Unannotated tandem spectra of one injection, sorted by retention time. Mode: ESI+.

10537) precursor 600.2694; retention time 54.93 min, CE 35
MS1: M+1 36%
420.407 , 15; 421.263 , 20; 436.292 , 100; 437.356 , 74; 438.294 , 53; 439.401 , 86; 454.340 , 64; 455.396 , 54; 480.666 , 5; 481.352 , 6
570.878 , 6; 582.289 , 6; 583.334 , 21

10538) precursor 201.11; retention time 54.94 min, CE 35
76.930 , 6; 123.008 , 11; 131.018 , 6; 140.983 , 4; 159.970 , 5; 182.993 , 100

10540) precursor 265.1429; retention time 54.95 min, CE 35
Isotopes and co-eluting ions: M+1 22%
150.985 , 14; 153.075 , 11; 159.034 , 4; 162.973 , 17; 173.036 , 9; 177.043 , 9; 181.072 , 17; 185.158 , 5; 187.042 , 19; 191.112 , 9
201.153 , 27; 205.069 , 67; 209.079 , 92; 219.120 , 24; 229.197 , 36; 247.054 , 100

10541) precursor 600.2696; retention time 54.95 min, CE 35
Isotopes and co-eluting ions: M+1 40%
420.358 , 12; 421.298 , 11; 436.338 , 100; 437.308 , 41; 438.289 , 56; 439.303 , 37; 454.307 , 46; 455.476 , 25; 481.266 , 4; 583.267 , 8

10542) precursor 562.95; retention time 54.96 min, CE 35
246.087 , 11; 329.124 , 26; 341.305 , 10; 353.071 , 8; 419.309 , 11; 443.030 , 9; 446.498 , 12; 447.257 , 10; 474.290 , 20; 475.221 , 13
486.209 , 24; 490.478 , 10; 502.527 , 13; 508.240 , 9; 516.378 , 11; 517.211 , 15; 519.418 , 11; 532.317 , 20; 534.432 , 8; 544.298 , 100
545.310 , 41; 553.614 , 29

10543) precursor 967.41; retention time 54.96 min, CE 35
574.391 , 23; 605.298 , 20; 665.159 , 24; 669.154 , 22; 705.352 , 14; 741.382 , 19; 789.414 , 43; 817.378 , 14; 860.157 , 20; 885.153 , 23
905.497 , 12; 911.640 , 49; 921.946 , 57; 931.436 , 21; 935.365 , 20; 948.886 , 100

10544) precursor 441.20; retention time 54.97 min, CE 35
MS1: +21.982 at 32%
150.921 , 4; 177.095 , 56; 229.210 , 6; 247.228 , 37; 248.200 , 13; 265.200 , 30; 280.240 , 5; 291.196 , 100; 321.250 , 5; 347.069 , 7
349.166 , 11; 353.906 , 10; 367.449 , 8; 368.139 , 8; 381.167 , 6; 386.199 , 8; 405.871 , 6; 413.456 , 5; 422.411 , 6; 423.323 , 36
424.212 , 15; 426.307 , 4

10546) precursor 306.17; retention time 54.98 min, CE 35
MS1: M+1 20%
158.959 , 4; 180.077 , 5; 204.205 , 5; 217.181 , 8; 234.129 , 9; 242.880 , 5; 246.257 , 15; 256.989 , 14; 258.125 , 8; 264.979 , 19
271.198 , 17; 275.001 , 18; 288.228 , 100; 289.155 , 31; 296.681 , 7

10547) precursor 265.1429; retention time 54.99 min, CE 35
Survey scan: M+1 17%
150.973 , 8; 152.006 , 6; 153.080 , 6; 162.840 , 6; 164.025 , 14; 174.187 , 7; 177.009 , 6; 178.139 , 7; 180.973 , 7; 182.072 , 23
186.175 , 6; 188.149 , 16; 192.046 , 9; 202.216 , 20; 205.122 , 12; 206.055 , 59; 208.982 , 35; 210.069 , 75; 220.220 , 17; 230.268 , 50
238.205 , 7; 248.101 , 100

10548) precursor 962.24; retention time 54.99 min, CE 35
526.108 , 73; 582.197 , 67; 740.333 , 38; 807.324 , 49; 841.225 , 100; 874.648 , 34

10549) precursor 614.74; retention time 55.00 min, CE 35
357.141 , 14; 383.052 , 48; 396.348 , 26; 411.265 , 15; 412.198 , 7; 434.347 , 53; 436.660 , 29; 452.416 , 54; 524.232 , 16; 543.515 , 19
546.480 , 8; 553.636 , 11; 571.128 , 11; 578.543 , 51; 590.624 , 21; 596.098 , 25; 597.569 , 33; 603.302 , 100; 607.982 , 85

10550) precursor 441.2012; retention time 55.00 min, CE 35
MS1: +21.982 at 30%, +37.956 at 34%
144.958 , 4; 176.999 , 76; 247.134 , 53; 248.159 , 39; 265.132 , 65; 279.329 , 5; 291.126 , 100; 300.292 , 4; 312.969 , 5; 318.962 , 4
350.931 , 7; 367.873 , 4; 380.450 , 12; 381.361 , 6; 394.686 , 6; 405.039 , 6; 422.706 , 23; 423.421 , 41; 424.411 , 25; 432.191 , 5

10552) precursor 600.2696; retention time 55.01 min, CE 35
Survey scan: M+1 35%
420.294 , 13; 436.365 , 100; 438.343 , 83; 454.420 , 67; 582.332 , 5

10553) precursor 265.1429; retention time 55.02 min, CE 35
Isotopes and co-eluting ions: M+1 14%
151.187 , 6; 152.079 , 9; 160.202 , 4; 164.002 , 15; 174.151 , 15; 178.151 , 9; 180.998 , 10; 182.101 , 17; 186.194 , 4; 188.191 , 14
192.141 , 9; 202.101 , 27; 205.094 , 8; 206.128 , 59; 209.163 , 28; 210.000 , 65; 220.213 , 15; 230.178 , 33; 248.171 , 100

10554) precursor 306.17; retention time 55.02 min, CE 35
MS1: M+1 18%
108.857 , 8; 128.934 , 10; 135.978 , 4; 167.833 , 4; 190.839 , 7; 192.196 , 6; 204.071 , 8; 211.246 , 6; 221.099 , 4; 239.171 , 5
241.059 , 4; 243.081 , 12; 246.134 , 6; 257.275 , 13; 260.157 , 11; 265.016 , 15; 270.887 , 28; 275.174 , 4; 288.296 , 100; 289.111 , 22
291.919 , 5; 297.045 , 8

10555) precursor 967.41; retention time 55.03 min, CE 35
537.900 , 16; 587.465 , 15; 629.690 , 21; 648.123 , 20; 739.105 , 34; 786.884 , 27; 788.368 , 55; 807.306 , 15; 863.337 , 27; 883.416 , 39
898.707 , 15; 904.038 , 22; 921.421 , 28; 937.531 , 100; 949.527 , 33

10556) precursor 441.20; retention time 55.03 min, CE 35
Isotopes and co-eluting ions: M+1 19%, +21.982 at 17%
176.976 , 56; 247.215 , 42; 248.284 , 19; 265.281 , 52; 291.160 , 100; 350.756 , 17; 370.424 , 5; 383.242 , 5; 404.433 , 5; 423.318 , 47
424.383 , 9

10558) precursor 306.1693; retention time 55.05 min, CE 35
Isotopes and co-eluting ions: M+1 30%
127.084 , 5; 144.834 , 4; 146.065 , 6; 152.884 , 5; 179.860 , 8; 181.211 , 12; 197.135 , 6; 198.931 , 8; 201.064 , 9; 204.165 , 11
224.984 , 16; 235.055 , 13; 236.063 , 8; 240.096 , 12; 260.808 , 18; 265.021 , 44; 270.340 , 26; 271.244 , 11; 277.060 , 16; 288.006 , 100
288.805 , 29; 290.161 , 6

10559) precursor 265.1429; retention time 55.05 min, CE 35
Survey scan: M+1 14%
151.096 , 6; 152.044 , 14; 154.108 , 5; 163.059 , 5; 164.091 , 11; 174.155 , 7; 178.123 , 9; 180.941 , 8; 182.047 , 12; 186.083 , 7
188.084 , 15; 192.064 , 10; 202.097 , 22; 204.233 , 5; 205.143 , 12; 206.072 , 55; 208.176 , 5; 209.176 , 32; 210.103 , 67; 220.191 , 17
230.148 , 48; 248.153 , 100

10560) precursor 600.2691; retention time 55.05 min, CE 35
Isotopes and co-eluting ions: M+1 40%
420.254 , 10; 436.408 , 100; 437.794 , 5; 438.394 , 83; 454.354 , 69

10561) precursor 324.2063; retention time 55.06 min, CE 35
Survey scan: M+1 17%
268.155 , 100

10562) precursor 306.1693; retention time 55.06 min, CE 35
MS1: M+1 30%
116.964 , 6; 152.949 , 6; 223.260 , 6; 224.939 , 6; 243.068 , 18; 260.933 , 10; 279.117 , 7; 289.193 , 100; 290.997 , 11; 293.126 , 4

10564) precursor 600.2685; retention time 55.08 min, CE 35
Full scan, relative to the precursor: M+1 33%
420.330 , 17; 436.422 , 100; 438.194 , 90; 454.370 , 48; 582.534 , 6

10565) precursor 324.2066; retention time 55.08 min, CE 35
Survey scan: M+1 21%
268.170 , 100

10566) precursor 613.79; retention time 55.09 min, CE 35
358.439 , 24; 373.328 , 17; 385.357 , 58; 436.367 , 16; 449.067 , 29; 450.294 , 18; 484.268 , 26; 512.053 , 28; 525.258 , 28; 528.915 , 13
552.325 , 25; 553.474 , 27; 554.298 , 23; 555.928 , 13; 558.348 , 23; 568.421 , 19; 570.339 , 13; 577.281 , 82; 585.193 , 22; 595.146 , 24
596.358 , 100; 604.662 , 34

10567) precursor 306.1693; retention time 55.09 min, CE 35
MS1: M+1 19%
181.166 , 5; 191.068 , 6; 197.099 , 6; 210.848 , 5; 219.190 , 8; 223.209 , 10; 225.016 , 8; 228.960 , 7; 251.013 , 5; 261.195 , 7
271.009 , 19; 275.244 , 6; 279.042 , 9; 289.168 , 100

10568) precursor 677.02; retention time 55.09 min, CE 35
315.147 , 37; 340.970 , 36; 571.273 , 100; 586.742 , 49; 659.312 , 57

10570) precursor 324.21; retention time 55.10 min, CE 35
198.191 , 4; 268.133 , 100

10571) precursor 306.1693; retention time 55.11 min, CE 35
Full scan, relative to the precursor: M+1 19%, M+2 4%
133.071 , 6; 181.140 , 16; 187.023 , 4; 201.059 , 9; 207.094 , 13; 209.099 , 5; 217.009 , 19; 237.143 , 8; 244.980 , 9; 247.058 , 5
249.285 , 11; 250.904 , 11; 253.300 , 10; 261.224 , 14; 271.239 , 13; 272.215 , 5; 279.104 , 6; 289.250 , 100; 290.048 , 9; 292.219 , 14
293.033 , 8

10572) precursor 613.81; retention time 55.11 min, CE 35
264.078 , 39; 309.107 , 50; 349.061 , 28; 357.431 , 22; 401.441 , 17; 417.338 , 38; 417.960 , 12; 426.010 , 48; 443.315 , 39; 449.388 , 33
452.122 , 22; 468.405 , 20; 484.241 , 65; 515.393 , 47; 531.432 , 24; 534.300 , 31; 554.314 , 37; 569.117 , 14; 572.692 , 21; 577.103 , 51
595.311 , 63; 596.200 , 100

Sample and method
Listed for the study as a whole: food metagenome, blank sample
Acquired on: LTQ-FT (Thermo Fisher Scientific)
This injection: organism: food metagenome; food: Honey
Title: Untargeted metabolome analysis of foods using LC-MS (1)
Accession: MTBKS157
